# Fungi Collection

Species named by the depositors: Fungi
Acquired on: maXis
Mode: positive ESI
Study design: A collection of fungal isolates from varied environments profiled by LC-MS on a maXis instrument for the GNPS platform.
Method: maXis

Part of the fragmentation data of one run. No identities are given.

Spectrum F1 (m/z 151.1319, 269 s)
dominant (50-100%): 135.105 | minor (0-15%): 134.095	109.017	136.108	120.079	139.014	90.007	108.023	138.002	129.016

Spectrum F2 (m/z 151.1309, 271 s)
dominant (50-100%): 135.104 | intermediate (15-50%): 134.099	151.128	136.108	129.019 | minor (0-15%): 120.080	128.995	139.013	138.024	140.017

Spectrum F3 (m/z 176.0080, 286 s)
dominant (50-100%): 146.008	116.007	107.000	136.999 | intermediate (15-50%): 97.996	125.010 | minor (0-15%): 117.004	147.004	138.001	126.012	146.997	107.995	101.001	156.964	104.914	90.984	98.984	139.990

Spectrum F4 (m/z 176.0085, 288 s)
dominant (50-100%): 116.006	146.007	107.000	137.000 | intermediate (15-50%): 97.995	117.003 | minor (0-15%): 147.006	138.002	125.015	107.994	155.026	98.989	108.993	138.999	119.019	154.005	155.001	101.008

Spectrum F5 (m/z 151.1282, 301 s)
dominant (50-100%): 135.102 | intermediate (15-50%): 134.094	136.109	139.015	151.130 | minor (0-15%): 121.999	108.016	130.005	138.020

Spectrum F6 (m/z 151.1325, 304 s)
dominant (50-100%): 135.105 | intermediate (15-50%): 134.097	151.134	132.084	136.101 | minor (0-15%): 131.012	99.010	120.077	139.021	109.022	91.050	108.015

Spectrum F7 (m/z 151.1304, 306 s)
dominant (50-100%): 135.105	134.098	151.132 | intermediate (15-50%): 120.083	136.109	105.868	138.020 | minor (0-15%): 99.017	139.016	93.073	132.004	121.082	134.063

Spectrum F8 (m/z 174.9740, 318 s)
dominant (50-100%): 116.007	146.004	107.001 | intermediate (15-50%): 97.993	137.004 | minor (0-15%): 147.007	108.999	101.004	125.012	139.007	90.988	174.975	116.998	138.944	107.997	137.996

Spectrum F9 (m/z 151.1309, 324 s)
dominant (50-100%): 135.103	134.097 | intermediate (15-50%): 151.131	136.109	138.015	108.016 | minor (0-15%): 99.015	139.015	131.003	120.076

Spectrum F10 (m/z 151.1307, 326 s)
dominant (50-100%): 135.105	134.097 | intermediate (15-50%): 151.134 | minor (0-15%): 136.109	108.021	120.079	118.065	132.006	138.027	134.970

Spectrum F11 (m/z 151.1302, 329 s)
dominant (50-100%): 135.104 | intermediate (15-50%): 151.133	134.093	136.106	120.084 | minor (0-15%): 108.017	108.968	99.008	106.064	138.020	132.002

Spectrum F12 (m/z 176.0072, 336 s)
dominant (50-100%): 116.005	107.002 | intermediate (15-50%): 137.001	146.006	97.994	125.008 | minor (0-15%): 117.004	137.995	147.007	156.970	98.995	126.003	99.993	134.938	108.991	138.983	108.004

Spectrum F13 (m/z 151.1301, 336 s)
dominant (50-100%): 135.105 | intermediate (15-50%): 134.100	151.133	136.110 | minor (0-15%): 122.091	129.008	99.013	108.017	120.083	107.066

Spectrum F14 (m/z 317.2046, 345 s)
dominant (50-100%): 162.974 | intermediate (15-50%): 240.989	180.986 | minor (0-15%): 199.009	198.985	163.974	134.976	259.009	241.984	118.972	181.981

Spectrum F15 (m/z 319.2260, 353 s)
dominant (50-100%): 162.974	240.988 | intermediate (15-50%): 180.985	258.995 | minor (0-15%): 164.962	241.991	182.979	134.978	199.003	163.972	255.921	243.140	242.991	319.223	163.998	181.981

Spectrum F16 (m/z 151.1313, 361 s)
dominant (50-100%): 135.103 | intermediate (15-50%): 151.131	120.079	136.108	134.098 | minor (0-15%): 133.098	132.004	96.097	108.014	130.015	139.014	138.003

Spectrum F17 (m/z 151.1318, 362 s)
dominant (50-100%): 135.105	151.129 | intermediate (15-50%): 134.098	136.108 | minor (0-15%): 109.018	138.012	131.010	120.082	139.015	121.089	148.116	110.008

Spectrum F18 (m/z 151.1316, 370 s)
dominant (50-100%): 135.105 | intermediate (15-50%): 134.099	151.132 | minor (0-15%): 136.110	120.083	139.015	138.021	134.061	132.087	118.062	108.015	122.095

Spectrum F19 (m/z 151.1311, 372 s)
dominant (50-100%): 135.104 | intermediate (15-50%): 134.098 | minor (0-15%): 151.133	120.080	136.112	116.931	121.084

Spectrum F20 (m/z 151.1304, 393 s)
dominant (50-100%): 135.104	134.098 | intermediate (15-50%): 151.130	136.101 | minor (0-15%): 120.079	131.994	132.084

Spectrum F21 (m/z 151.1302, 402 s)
dominant (50-100%): 135.103	134.097 | intermediate (15-50%): 151.132 | minor (0-15%): 136.108	120.083	69.009	94.068	107.083	106.064

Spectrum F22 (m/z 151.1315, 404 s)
dominant (50-100%): 135.104 | intermediate (15-50%): 134.095	136.107 | minor (0-15%): 120.081	151.131	121.078	107.076	138.014	139.020	106.055	94.062	149.118

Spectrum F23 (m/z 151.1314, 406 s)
dominant (50-100%): 135.104	134.097 | intermediate (15-50%): 151.130	136.103 | minor (0-15%): 121.092	148.114	120.082	122.091	98.061	107.066	105.065	118.057	108.084	119.071	149.028	91.993	149.117

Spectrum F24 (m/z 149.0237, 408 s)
dominant (50-100%): 135.104	134.097 | intermediate (15-50%): 149.020	120.080	136.106 | minor (0-15%): 123.959	121.034	124.019	118.003	115.998	105.950

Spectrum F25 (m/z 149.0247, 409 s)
dominant (50-100%): 135.106 | intermediate (15-50%): 149.024	134.098 | minor (0-15%): 120.076	136.107	121.031	108.003	123.965	122.036	107.080	121.081	106.066

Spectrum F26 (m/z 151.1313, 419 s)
dominant (50-100%): 135.105 | intermediate (15-50%): 151.129	134.096 | minor (0-15%): 136.111	120.084	119.074	134.988	138.010	118.061	105.058	117.052

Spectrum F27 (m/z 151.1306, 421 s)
dominant (50-100%): 135.105 | intermediate (15-50%): 134.098	151.130 | minor (0-15%): 120.085	108.019	119.072	138.021	107.070	136.106	118.070

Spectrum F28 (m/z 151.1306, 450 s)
dominant (50-100%): 135.105 | intermediate (15-50%): 134.097	151.130 | minor (0-15%): 136.109	120.081	106.063	121.090	119.070	122.099	148.116	117.073	110.012

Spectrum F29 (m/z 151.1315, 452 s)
dominant (50-100%): 135.105 | intermediate (15-50%): 134.097	136.109 | minor (0-15%): 120.082	151.132	121.085	148.104	106.071	137.108	94.060	149.111	117.066	103.054	118.069	122.093	110.012

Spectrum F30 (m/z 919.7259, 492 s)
dominant (50-100%): 919.736	916.676 | intermediate (15-50%): 679.026	678.028	777.569	776.587	917.621

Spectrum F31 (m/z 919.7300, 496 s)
dominant (50-100%): 919.727	565.971	917.706	789.929 | intermediate (15-50%): 639.471	677.993	677.951

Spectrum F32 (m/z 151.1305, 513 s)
dominant (50-100%): 135.104 | intermediate (15-50%): 134.096	151.130 | minor (0-15%): 120.080	136.107	106.069	91.059	107.073	115.054	135.052	148.111	108.080	122.054	118.066	122.096	121.085	135.001	93.069

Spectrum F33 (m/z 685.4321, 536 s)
dominant (50-100%): 685.435 | minor (0-15%): 683.299	300.266

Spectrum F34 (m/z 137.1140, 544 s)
dominant (50-100%): 121.088	135.106 | intermediate (15-50%): 137.111	120.075	134.101	106.068

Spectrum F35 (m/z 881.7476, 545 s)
dominant (50-100%): 217.103 | minor (0-15%): 218.104	879.744	877.702	878.498	219.112	216.078

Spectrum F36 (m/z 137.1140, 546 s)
dominant (50-100%): 121.090 | intermediate (15-50%): 137.117	120.081	135.110 | minor (0-15%): 134.086	122.097

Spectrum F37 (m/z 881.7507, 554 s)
dominant (50-100%): 217.103 | intermediate (15-50%): 879.746 | minor (0-15%): 218.108	597.508	879.661	216.098	219.110	877.506

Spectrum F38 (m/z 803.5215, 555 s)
dominant (50-100%): 413.263 | intermediate (15-50%): 414.265	301.138	415.269 | minor (0-15%): 302.148	800.515	171.001	801.541	189.014	416.267	415.227

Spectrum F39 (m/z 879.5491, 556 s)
dominant (50-100%): 217.101 | minor (0-15%): 218.105	877.578	599.462	487.423	259.200	215.116	339.278

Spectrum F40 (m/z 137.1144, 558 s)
dominant (50-100%): 121.090 | intermediate (15-50%): 137.117	135.108	120.082	134.093 | minor (0-15%): 122.100	91.057	94.075

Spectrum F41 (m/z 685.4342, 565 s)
dominant (50-100%): 685.435 | minor (0-15%): 618.570	264.255	683.586	616.492

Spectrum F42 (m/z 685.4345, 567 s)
dominant (50-100%): 685.437 | minor (0-15%): 615.475	405.209	282.274	265.245

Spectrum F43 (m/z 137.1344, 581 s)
dominant (50-100%): 121.106	137.136 | intermediate (15-50%): 135.125	134.113	120.098 | minor (0-15%): 107.094	122.109	106.082	104.065

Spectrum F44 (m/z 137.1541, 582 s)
dominant (50-100%): 121.122 | intermediate (15-50%): 135.140	137.154	120.116 | minor (0-15%): 134.131	106.094	122.128	121.074	107.101

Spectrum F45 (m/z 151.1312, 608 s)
dominant (50-100%): 135.105	134.096 | intermediate (15-50%): 136.105	120.083	151.132 | minor (0-15%): 110.011	105.964	134.943	137.106

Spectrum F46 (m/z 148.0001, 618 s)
dominant (50-100%): 135.105	134.099 | intermediate (15-50%): 107.000	120.074 | minor (0-15%): 123.956	133.961	116.004	105.947

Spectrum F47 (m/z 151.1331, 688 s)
dominant (50-100%): 135.104 | intermediate (15-50%): 134.098	151.131 | minor (0-15%): 120.079	136.107	138.025	132.001	108.018	137.097

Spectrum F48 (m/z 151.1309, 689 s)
dominant (50-100%): 135.106 | intermediate (15-50%): 134.097	151.132	136.105	120.084 | minor (0-15%): 122.089	121.083	110.007	129.018	132.003	148.097

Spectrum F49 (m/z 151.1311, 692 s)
dominant (50-100%): 135.104 | intermediate (15-50%): 134.095	151.131	136.099 | minor (0-15%): 120.084	132.002

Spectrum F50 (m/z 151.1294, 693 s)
dominant (50-100%): 135.105 | intermediate (15-50%): 151.131	136.109	122.090	120.080	134.095 | minor (0-15%): 95.071	118.067	132.009

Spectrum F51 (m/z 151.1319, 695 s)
dominant (50-100%): 135.103 | intermediate (15-50%): 151.133	134.096	136.109	120.080 | minor (0-15%): 103.050	135.929

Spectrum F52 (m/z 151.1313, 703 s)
dominant (50-100%): 135.105 | intermediate (15-50%): 134.095	151.131 | minor (0-15%): 120.083	136.109	107.076	148.117	121.080	122.096	95.062	94.067

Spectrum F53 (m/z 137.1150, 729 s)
dominant (50-100%): 121.091 | intermediate (15-50%): 106.066	137.115	120.080	135.108	104.050	134.099 | minor (0-15%): 91.049

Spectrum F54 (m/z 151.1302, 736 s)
dominant (50-100%): 135.105 | intermediate (15-50%): 134.098	151.130 | minor (0-15%): 136.106	120.081	110.010	112.014	149.114	148.110	137.122	121.083	111.011	109.092	107.071	128.021	106.068	122.090
